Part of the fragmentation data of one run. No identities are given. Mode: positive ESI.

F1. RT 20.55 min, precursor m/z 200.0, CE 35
| Mass | intensity |
| :-: | :-: |
| 136.1 | 71 |
| 156.0 | 40 |
| 158.8 | 999 |
| 182.2 | 82 |

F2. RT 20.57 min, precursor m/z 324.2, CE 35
| Mass | intensity |
| :-: | :-: |
| 268.2 | 999 |

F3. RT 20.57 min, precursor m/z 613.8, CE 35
| Mass | intensity |
| :-: | :-: |
| 415.2 | 422 |
| 572.0 | 999 |

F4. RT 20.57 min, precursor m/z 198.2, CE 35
| Mass | intensity |
| :-: | :-: |
| 68.7 | 122 |
| 71.0 | 171 |
| 71.9 | 333 |
| 81.1 | 162 |
| 81.9 | 132 |
| 83.0 | 999 |
| 90.9 | 176 |
| 93.1 | 387 |
| 96.9 | 565 |
| 99.9 | 161 |
| 111.2 | 112 |
| 113.9 | 253 |
| 121.2 | 291 |
| 128.2 | 319 |
| 170.0 | 239 |
| 177.5 | 122 |
| 180.1 | 610 |

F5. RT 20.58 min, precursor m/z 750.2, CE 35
| Mass | intensity |
| :-: | :-: |
| 665.6 | 999 |

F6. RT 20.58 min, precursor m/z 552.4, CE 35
| Mass | intensity |
| :-: | :-: |
| 198.0 | 299 |
| 203.3 | 313 |
| 313.0 | 432 |
| 359.8 | 593 |
| 472.7 | 721 |
| 510.7 | 999 |
| 516.6 | 813 |
| 534.9 | 530 |

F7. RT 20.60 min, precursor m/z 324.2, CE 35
| Mass | intensity |
| :-: | :-: |
| 268.2 | 999 |

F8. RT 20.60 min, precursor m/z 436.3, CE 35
| Mass | intensity |
| :-: | :-: |
| 166.9 | 113 |
| 257.0 | 362 |
| 378.3 | 209 |
| 391.2 | 999 |

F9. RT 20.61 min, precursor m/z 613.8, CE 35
| Mass | intensity |
| :-: | :-: |
| 553.0 | 444 |
| 585.6 | 812 |
| 613.9 | 999 |

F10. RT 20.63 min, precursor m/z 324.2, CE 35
| Mass | intensity |
| :-: | :-: |
| 268.2 | 999 |

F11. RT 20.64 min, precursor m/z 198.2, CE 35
| Mass | intensity |
| :-: | :-: |
| 68.8 | 183 |
| 81.0 | 181 |
| 94.8 | 214 |
| 97.0 | 999 |
| 107.0 | 130 |
| 109.1 | 516 |
| 110.8 | 217 |
| 114.4 | 115 |
| 123.0 | 174 |
| 124.0 | 232 |
| 125.2 | 121 |
| 153.0 | 171 |
| 156.2 | 293 |
| 157.1 | 250 |
| 163.1 | 89 |
| 173.2 | 113 |
| 180.0 | 914 |
| 181.3 | 308 |

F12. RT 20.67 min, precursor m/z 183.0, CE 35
| Mass | intensity |
| :-: | :-: |
| 105.0 | 51 |
| 141.9 | 999 |

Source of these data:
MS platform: LTQ-FT (Thermo Fisher Scientific)
Run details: a blank or control run
Project: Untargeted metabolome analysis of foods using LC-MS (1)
